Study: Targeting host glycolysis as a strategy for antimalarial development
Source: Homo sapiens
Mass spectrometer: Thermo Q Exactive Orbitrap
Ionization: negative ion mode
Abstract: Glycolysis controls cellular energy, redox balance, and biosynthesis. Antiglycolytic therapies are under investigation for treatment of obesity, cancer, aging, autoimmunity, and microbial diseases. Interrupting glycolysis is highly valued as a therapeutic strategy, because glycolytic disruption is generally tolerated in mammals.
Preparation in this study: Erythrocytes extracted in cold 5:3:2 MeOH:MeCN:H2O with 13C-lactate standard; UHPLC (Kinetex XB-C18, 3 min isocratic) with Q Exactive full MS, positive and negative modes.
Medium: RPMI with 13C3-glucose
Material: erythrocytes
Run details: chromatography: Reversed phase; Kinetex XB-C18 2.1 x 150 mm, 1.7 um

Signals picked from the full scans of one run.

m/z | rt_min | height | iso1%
257.925 | 0.08 | 7.7e3 | -
143.009 | 0.11 | 8.9e3 | -
182.065 | 0.11 | 8.1e3 | -
158.089 | 0.11 | 7.4e3 | -
248.973 | 0.11 | 7.3e3 | -
118.931 | 0.13 | 6.8e3 | -
173.046 | 0.14 | 9.6e3 | -
170.027 | 0.14 | 9.3e3 | -
75.026 | 0.14 | 8.7e3 | -
125.927 | 0.14 | 7.1e3 | -
182.081 | 0.17 | 7.9e3 | -
138.038 | 0.17 | 7.5e3 | -
237.091 | 0.19 | 9.5e3 | -
291.989 | 0.19 | 8.8e3 | -
185.056 | 0.21 | 9.2e3 | -
118.968 | 0.21 | 8.7e3 | -
118.050 | 0.21 | 7.9e3 | -
318.974 | 0.23 | 8.5e3 | -
176.969 | 0.24 | 7.4e3 | -
171.047 | 0.26 | 8.4e3 | -
207.105 | 0.26 | 8.2e3 | -
63.991 | 0.26 | 7.8e3 | -
115.002 | 0.27 | 9.4e3 | -
192.077 | 0.27 | 8.4e3 | -
121.024 | 0.28 | 8.2e3 | -
146.044 | 0.30 | 9.6e3 | -
125.023 | 0.30 | 9.6e3 | -
219.007 | 0.31 | 9.0e3 | -
184.035 | 0.31 | 8.8e3 | -
225.062 | 0.32 | 8.1e3 | -
143.990 | 0.35 | 9.9e3 | -
178.971 | 0.36 | 1.1e4 | -
61.988 | 0.36 | 9.1e3 | -
124.002 | 0.36 | 8.2e3 | -
163.050 | 0.37 | 8.9e3 | -
232.869 | 0.40 | 9.3e3 | -
165.029 | 0.40 | 8.7e3 | -
172.105 | 0.40 | 8.6e3 | -
101.006 | 0.40 | 8.3e3 | -
173.056 | 0.40 | 7.2e3 | -
170.027 | 0.42 | 8.6e3 | -
179.082 | 0.44 | 9.7e3 | -
160.060 | 0.45 | 1.0e4 | -
82.016 | 0.45 | 6.5e3 | -
143.009 | 0.46 | 8.0e3 | -
182.081 | 0.48 | 8.8e3 | -
213.149 | 0.48 | 8.6e3 | -
159.047 | 0.49 | 1.2e4 | -
151.014 | 0.49 | 1.1e4 | -
173.046 | 0.49 | 1.0e4 | -
75.026 | 0.49 | 9.7e3 | -
167.082 | 0.49 | 9.3e3 | -
91.930 | 0.49 | 8.5e3 | -
257.925 | 0.50 | 7.7e3 | -
75.018 | 0.54 | 8.3e3 | -
209.067 | 0.55 | 9.8e3 | -
125.927 | 0.55 | 9.6e3 | -
118.049 | 0.55 | 8.7e3 | -
194.093 | 0.55 | 7.3e3 | -
264.160 | 0.57 | 1.1e4 | -
242.220 | 0.57 | 9.4e3 | -
118.931 | 0.57 | 8.6e3 | -
131.008 | 0.57 | 8.5e3 | -
260.104 | 0.57 | 8.4e3 | -
192.077 | 0.58 | 8.3e3 | -
142.995 | 0.59 | 7.8e3 | -
185.056 | 0.60 | 9.9e3 | -
225.062 | 0.60 | 8.7e3 | -
208.072 | 0.60 | 8.6e3 | -
179.082 | 0.60 | 7.6e3 | -
138.038 | 0.62 | 9.3e3 | -
146.044 | 0.62 | 8.6e3 | -
253.119 | 0.62 | 8.2e3 | -
237.091 | 0.63 | 1.1e4 | -
238.119 | 0.63 | 1.1e4 | -
73.039 | 0.63 | 8.9e3 | -
183.040 | 0.63 | 8.2e3 | -
121.024 | 0.63 | 8.1e3 | -
219.175 | 0.63 | 7.2e3 | -
151.061 | 0.66 | 1.1e4 | -
115.001 | 0.67 | 8.9e3 | -
173.056 | 0.67 | 8.8e3 | -
163.039 | 0.67 | 8.4e3 | -
199.046 | 0.67 | 7.6e3 | -
122.060 | 0.67 | 6.9e3 | -
109.022 | 0.68 | 1.1e4 | -
204.903 | 0.68 | 1.0e4 | -
144.102 | 0.68 | 1.0e4 | -
237.973 | 0.68 | 1.0e4 | -
232.869 | 0.68 | 9.9e3 | -
137.071 | 0.68 | 9.0e3 | -
80.964 | 0.68 | 8.8e3 | -
142.995 | 0.68 | 8.0e3 | -
63.991 | 0.68 | 7.9e3 | -
99.055 | 0.68 | 7.6e3 | -
238.975 | 0.68 | 6.7e3 | -
188.971 | 0.69 | 1.1e4 | -
260.104 | 0.69 | 1.0e4 | -
242.220 | 0.69 | 9.3e3 | -
186.051 | 0.69 | 9.3e3 | -
101.006 | 0.69 | 8.3e3 | -
218.959 | 0.71 | 1.1e4 | -
91.930 | 0.71 | 1.1e4 | -
219.098 | 0.71 | 1.0e4 | -
163.050 | 0.71 | 9.1e3 | -
184.035 | 0.71 | 8.6e3 | -
194.081 | 0.71 | 6.9e3 | -
137.054 | 0.72 | 9.6e3 | -
116.919 | 0.72 | 8.4e3 | -
205.072 | 0.72 | 7.9e3 | -
140.082 | 0.72 | 7.6e3 | -
124.003 | 0.72 | 7.4e3 | -
163.078 | 0.72 | 7.2e3 | -
118.968 | 0.73 | 9.6e3 | -
177.058 | 0.73 | 9.1e3 | -
125.927 | 0.73 | 9.0e3 | -
141.010 | 0.73 | 7.4e3 | -
159.055 | 0.73 | 6.7e3 | -
223.028 | 0.76 | 7.4e3 | -
210.931 | 0.77 | 8.6e3 | -
170.027 | 0.78 | 8.5e3 | -
69.009 | 0.78 | 7.8e3 | -
211.133 | 0.80 | 9.1e3 | -
235.961 | 0.80 | 8.2e3 | -
142.974 | 0.80 | 8.0e3 | -
208.108 | 0.81 | 8.1e3 | -
209.067 | 0.81 | 7.7e3 | -
159.047 | 0.81 | 7.5e3 | -
208.061 | 0.82 | 1.0e4 | -
118.049 | 0.82 | 6.9e3 | -
91.930 | 0.82 | 6.9e3 | -
213.149 | 0.83 | 9.8e3 | -
207.105 | 0.85 | 7.5e3 | -
101.006 | 0.85 | 7.3e3 | -
225.062 | 0.85 | 7.3e3 | -
139.022 | 0.85 | 7.0e3 | -
80.964 | 0.86 | 8.6e3 | -
143.009 | 0.86 | 8.2e3 | -
142.995 | 0.86 | 7.1e3 | -
166.013 | 0.86 | 6.7e3 | -
167.082 | 0.87 | 1.0e4 | -
151.014 | 0.87 | 9.3e3 | -
116.919 | 0.89 | 8.4e3 | -
165.029 | 0.89 | 7.9e3 | -
123.030 | 0.89 | 7.7e3 | -
204.903 | 0.89 | 7.4e3 | -
142.013 | 0.90 | 7.6e3 | -
163.075 | 0.90 | 7.2e3 | -
115.001 | 0.90 | 7.0e3 | -
154.995 | 0.91 | 1.1e4 | -
97.028 | 0.91 | 9.5e3 | -
211.133 | 0.91 | 8.3e3 | -
143.020 | 0.91 | 7.7e3 | -
122.060 | 0.92 | 7.4e3 | -
171.047 | 0.92 | 7.3e3 | -
140.082 | 0.94 | 1.1e4 | -
63.991 | 0.94 | 9.2e3 | -
152.001 | 0.94 | 8.5e3 | -
223.028 | 0.94 | 7.2e3 | -
219.098 | 0.96 | 9.2e3 | -
188.030 | 0.96 | 8.4e3 | -
94.040 | 0.97 | 1.1e4 | -
130.058 | 0.97 | 9.1e3 | -
118.049 | 0.97 | 7.7e3 | -
121.024 | 0.97 | 6.6e3 | -
201.113 | 0.99 | 1.2e4 | -
237.091 | 0.99 | 8.5e3 | -
89.924 | 0.99 | 7.9e3 | -
369.925 | 1.00 | 8.5e3 | -
177.058 | 1.00 | 8.4e3 | -
183.040 | 1.01 | 1.1e4 | -
109.022 | 1.01 | 1.1e4 | -
210.931 | 1.01 | 9.7e3 | -
131.008 | 1.01 | 9.3e3 | -
153.041 | 1.01 | 9.2e3 | -
180.066 | 1.01 | 9.1e3 | -
171.065 | 1.01 | 7.7e3 | -
252.135 | 1.01 | 7.0e3 | -
148.039 | 1.03 | 1.1e4 | -
222.120 | 1.03 | 8.8e3 | -
125.927 | 1.03 | 8.7e3 | -
173.056 | 1.03 | 8.4e3 | -
204.903 | 1.03 | 8.3e3 | -
118.931 | 1.03 | 7.5e3 | -
118.979 | 1.42 | 1.1e4 | -
142.924 | 1.44 | 1.1e4 | -
144.922 | 1.45 | 1.1e4 | -
304.959 | 1.46 | 1.2e4 | -
158.941 | 1.50 | 1.1e4 | -
209.057 | 1.58 | 1.1e4 | -
207.105 | 1.59 | 1.1e4 | -
135.055 | 1.61 | 1.1e4 | -
157.097 | 1.61 | 1.1e4 | -
97.028 | 1.64 | 1.0e4 | -
146.996 | 1.66 | 1.2e4 | -
180.988 | 1.69 | 1.1e4 | -
142.995 | 1.69 | 9.4e3 | -
155.070 | 1.71 | 9.4e3 | -
142.086 | 1.72 | 1.2e4 | -
60.987 | 1.72 | 9.7e3 | -
